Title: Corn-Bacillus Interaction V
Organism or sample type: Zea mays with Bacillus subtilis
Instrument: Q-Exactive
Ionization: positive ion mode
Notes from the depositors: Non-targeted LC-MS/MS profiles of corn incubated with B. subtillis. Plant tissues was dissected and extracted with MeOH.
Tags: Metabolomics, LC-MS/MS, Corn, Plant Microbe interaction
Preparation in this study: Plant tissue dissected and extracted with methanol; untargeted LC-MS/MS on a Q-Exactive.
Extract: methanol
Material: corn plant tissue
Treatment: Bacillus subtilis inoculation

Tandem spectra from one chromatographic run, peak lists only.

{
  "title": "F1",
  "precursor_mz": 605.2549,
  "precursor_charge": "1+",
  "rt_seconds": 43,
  "msms": [[134.0612, 0.016], [235.1440, 0.148], [281.1540, 0.060], [319.1387, 0.017], [323.1640, 0.017], [383.1878, 0.062], [443.2026, 1.000], [444.2058, 0.245], [445.2173, 0.049], [605.2560, 0.511]]
}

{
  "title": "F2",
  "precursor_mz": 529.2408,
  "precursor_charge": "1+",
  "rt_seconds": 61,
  "msms": [[118.0649, 0.019], [132.0810, 0.014], [144.0809, 0.035], [146.0601, 0.221], [147.0638, 0.023], [159.0919, 0.025], [188.0707, 1.000], [189.0741, 0.148], [205.0973, 0.313], [206.1006, 0.045]]
}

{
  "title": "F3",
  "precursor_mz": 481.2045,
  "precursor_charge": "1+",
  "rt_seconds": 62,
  "msms": [[140.0683, 0.287], [259.1189, 0.066], [277.1293, 0.581], [278.1325, 0.096], [302.1240, 0.310], [303.1280, 0.067], [319.1156, 0.048], [319.1512, 1.000], [320.1542, 0.201], [481.2017, 0.269]]
}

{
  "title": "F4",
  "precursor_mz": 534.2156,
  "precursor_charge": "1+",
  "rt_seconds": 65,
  "msms": [[110.0600, 0.057], [144.0811, 0.035], [146.0602, 0.191], [162.0550, 0.076], [168.0658, 0.107], [179.0485, 0.038], [188.0707, 1.000], [189.0742, 0.127], [205.0973, 0.263], [206.1008, 0.040]]
}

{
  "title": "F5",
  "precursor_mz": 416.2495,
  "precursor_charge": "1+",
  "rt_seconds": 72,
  "msms": [[89.0598, 0.156], [103.0754, 0.316], [122.0282, 0.044], [133.0859, 0.136], [140.0703, 0.047], [147.1036, 0.049], [209.1385, 1.000], [210.1416, 0.130], [296.1054, 0.056], [416.2484, 0.173]]
}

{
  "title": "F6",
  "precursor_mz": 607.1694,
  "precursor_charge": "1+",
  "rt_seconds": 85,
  "msms": [[312.0464, 0.288], [324.0479, 0.076], [340.0358, 0.166], [358.0539, 0.173], [504.1053, 0.215], [505.1188, 0.071], [520.0996, 1.000], [521.1028, 0.315], [522.1069, 0.067], [607.1691, 0.276]]
}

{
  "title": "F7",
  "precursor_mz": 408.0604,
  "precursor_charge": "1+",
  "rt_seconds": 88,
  "msms": [[130.1591, 0.111], [162.0571, 0.061], [210.0401, 0.178], [238.0383, 0.147], [256.0525, 0.078], [264.0178, 0.653], [265.0206, 0.101], [282.0283, 1.000], [283.0363, 0.111], [408.0593, 0.297]]
}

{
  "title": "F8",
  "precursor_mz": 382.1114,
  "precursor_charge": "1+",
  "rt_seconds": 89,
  "msms": [[121.1026, 0.012], [167.1066, 0.020], [177.0572, 0.013], [185.0428, 0.016], [185.1174, 0.039], [220.0381, 0.015], [220.0583, 0.276], [221.0610, 0.032], [339.1708, 0.011], [382.1112, 1.000]]
}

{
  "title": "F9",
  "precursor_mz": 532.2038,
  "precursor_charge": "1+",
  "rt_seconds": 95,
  "msms": [[146.0602, 0.046], [162.0550, 0.208], [174.0577, 0.027], [177.0329, 0.040], [179.0511, 0.027], [190.0527, 0.076], [196.0427, 0.088], [208.0607, 0.151], [299.0688, 0.030], [532.2001, 1.000]]
}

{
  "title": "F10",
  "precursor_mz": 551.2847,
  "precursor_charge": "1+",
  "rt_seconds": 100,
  "msms": [[85.0293, 0.026], [133.0663, 0.022], [161.0620, 0.071], [177.0548, 0.075], [193.0887, 0.051], [194.0461, 0.011], [265.1547, 0.079], [287.1059, 0.046], [287.1363, 1.000], [288.1397, 0.187]]
}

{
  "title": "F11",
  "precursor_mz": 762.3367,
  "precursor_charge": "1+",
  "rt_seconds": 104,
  "msms": [[119.0492, 0.059], [147.0441, 1.000], [148.0474, 0.095], [204.1019, 0.310], [205.1055, 0.052], [274.1910, 0.057], [390.1613, 0.073], [454.2547, 0.063], [600.2919, 0.068], [762.3439, 0.283]]
}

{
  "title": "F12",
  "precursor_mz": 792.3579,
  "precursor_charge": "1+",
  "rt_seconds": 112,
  "msms": [[121.0296, 0.128], [145.0303, 0.233], [147.0441, 1.000], [177.0547, 0.805], [204.1052, 0.112], [234.1123, 0.447], [304.2060, 0.093], [438.0912, 0.132], [630.3011, 0.148], [792.3553, 0.433]]
}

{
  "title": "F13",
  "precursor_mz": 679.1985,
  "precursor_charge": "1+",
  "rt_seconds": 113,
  "msms": [[109.0284, 0.141], [127.0389, 0.057], [162.0550, 1.000], [163.0585, 0.100], [177.0544, 0.059], [190.0498, 0.363], [208.0605, 0.275], [270.0760, 0.076], [316.0816, 0.084], [334.0914, 0.080]]
}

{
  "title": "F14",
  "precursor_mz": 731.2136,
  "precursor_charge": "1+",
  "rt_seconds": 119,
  "msms": [[150.0550, 0.103], [166.0499, 0.219], [178.0498, 1.000], [179.0533, 0.105], [194.0447, 0.241], [196.0604, 0.249], [197.0640, 0.025], [212.0553, 0.089], [357.1099, 0.092], [358.1129, 0.028]]
}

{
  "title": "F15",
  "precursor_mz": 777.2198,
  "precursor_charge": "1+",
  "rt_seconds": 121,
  "msms": [[166.0499, 0.899], [167.0534, 0.077], [181.0368, 0.127], [194.0448, 1.000], [195.0483, 0.110], [196.0604, 0.587], [212.0553, 0.386], [224.0554, 0.978], [225.0591, 0.133], [242.0658, 0.218]]
}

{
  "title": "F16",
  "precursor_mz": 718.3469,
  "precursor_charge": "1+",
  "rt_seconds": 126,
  "msms": [[118.0863, 0.094], [155.1178, 0.102], [162.0566, 0.045], [229.2030, 0.067], [251.0709, 0.084], [265.0857, 0.197], [464.2559, 0.054], [493.2806, 1.000], [494.2836, 0.391], [495.2955, 0.045]]
}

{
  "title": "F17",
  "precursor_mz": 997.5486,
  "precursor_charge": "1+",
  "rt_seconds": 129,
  "msms": [[98.0966, 0.054], [155.1178, 0.082], [229.2022, 0.053], [251.0700, 0.056], [265.0856, 0.170], [450.2390, 0.038], [464.2539, 0.059], [493.2807, 1.000], [494.2839, 0.327], [505.2811, 0.081]]
}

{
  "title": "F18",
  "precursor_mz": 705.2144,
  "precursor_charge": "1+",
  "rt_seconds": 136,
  "msms": [[109.0285, 0.150], [146.0601, 0.562], [161.0598, 0.282], [162.0573, 1.000], [163.0586, 0.280], [174.0549, 0.215], [177.0546, 0.144], [190.0499, 0.377], [208.0606, 0.242], [365.1685, 0.315]]
}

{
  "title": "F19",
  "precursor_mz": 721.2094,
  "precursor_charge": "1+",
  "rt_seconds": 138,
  "msms": [[109.0285, 0.108], [127.0390, 0.057], [162.0550, 1.000], [163.0585, 0.100], [190.0498, 0.409], [191.0532, 0.048], [208.0604, 0.304], [270.0761, 0.067], [316.0812, 0.078], [334.0918, 0.083]]
}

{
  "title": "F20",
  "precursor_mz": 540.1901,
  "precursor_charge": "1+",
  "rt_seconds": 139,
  "msms": [[93.0335, 0.118], [106.0414, 0.082], [121.0648, 0.141], [125.0597, 0.078], [149.0598, 0.419], [153.0910, 0.140], [177.0546, 0.343], [181.0858, 0.303], [209.0809, 1.000], [210.0842, 0.135]]
}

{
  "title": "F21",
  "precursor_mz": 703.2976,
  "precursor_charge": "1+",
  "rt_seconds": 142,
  "msms": [[124.0392, 0.194], [146.0601, 0.146], [162.0549, 0.347], [167.0701, 0.229], [205.0857, 0.187], [217.0860, 0.134], [268.0811, 0.162], [363.1414, 1.000], [364.1449, 0.206], [383.1488, 0.214]]
}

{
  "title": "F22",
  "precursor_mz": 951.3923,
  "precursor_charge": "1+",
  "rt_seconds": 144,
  "msms": [[119.0490, 0.105], [147.0440, 1.000], [148.0477, 0.091], [162.0550, 0.379], [190.0504, 0.105], [204.1020, 0.596], [292.2012, 0.150], [438.2389, 0.108], [789.3328, 0.182], [790.3409, 0.089]]
}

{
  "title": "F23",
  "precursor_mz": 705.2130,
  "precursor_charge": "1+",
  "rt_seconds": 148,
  "msms": [[109.0283, 0.172], [140.0681, 0.195], [146.0601, 1.000], [147.0441, 0.406], [162.0549, 0.837], [174.0549, 0.434], [190.0497, 0.372], [192.0654, 0.293], [204.1018, 0.180], [208.0603, 0.289]]
}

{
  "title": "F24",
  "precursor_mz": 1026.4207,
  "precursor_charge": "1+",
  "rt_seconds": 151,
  "msms": [[147.0441, 0.065], [162.0555, 0.030], [204.1021, 0.074], [292.2011, 0.048], [438.2393, 0.088], [460.2203, 1.000], [461.2236, 0.271], [462.2250, 0.030], [589.1887, 0.349], [590.1918, 0.124]]
}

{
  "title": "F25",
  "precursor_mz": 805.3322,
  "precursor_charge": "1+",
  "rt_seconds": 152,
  "msms": [[147.0440, 0.520], [162.0550, 1.000], [163.0390, 0.367], [190.0500, 0.238], [204.1021, 0.731], [207.0652, 0.150], [292.2017, 0.230], [454.2322, 0.151], [490.2333, 0.166], [805.3340, 0.373]]
}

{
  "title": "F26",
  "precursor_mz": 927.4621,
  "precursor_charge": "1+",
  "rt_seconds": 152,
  "msms": [[162.0553, 0.010], [314.1825, 0.021], [460.2204, 1.000], [461.2235, 0.298], [462.2261, 0.029], [490.2309, 0.906], [491.2339, 0.275], [492.2376, 0.029]]
}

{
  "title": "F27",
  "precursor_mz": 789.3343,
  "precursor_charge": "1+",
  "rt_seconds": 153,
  "msms": [[119.0491, 0.077], [147.0440, 1.000], [148.0474, 0.105], [162.0549, 0.289], [190.0498, 0.086], [204.1019, 0.419], [274.1909, 0.063], [292.2013, 0.129], [438.2384, 0.081], [789.3342, 0.238]]
}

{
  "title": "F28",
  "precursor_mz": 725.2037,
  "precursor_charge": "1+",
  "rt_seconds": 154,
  "msms": [[109.0284, 0.086], [127.0390, 0.056], [162.0550, 1.000], [163.0585, 0.107], [190.0499, 0.409], [194.0449, 0.125], [208.0605, 0.384], [316.0813, 0.052], [334.0918, 0.090], [352.1032, 0.061]]
}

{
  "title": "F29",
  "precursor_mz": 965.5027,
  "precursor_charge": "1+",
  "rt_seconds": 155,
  "msms": [[145.0287, 0.204], [147.0442, 0.198], [177.0547, 1.000], [234.1123, 0.635], [292.2018, 0.198], [322.2122, 0.711], [468.2493, 0.769], [469.2529, 0.218], [498.2593, 0.726], [499.2635, 0.206]]
}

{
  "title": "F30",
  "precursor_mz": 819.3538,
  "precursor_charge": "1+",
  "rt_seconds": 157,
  "msms": [[145.0284, 0.228], [147.0441, 1.000], [162.0550, 0.907], [177.0547, 0.973], [190.0527, 0.266], [204.1020, 0.368], [207.0652, 0.431], [234.1125, 0.581], [468.2492, 0.269], [819.3503, 0.428]]
}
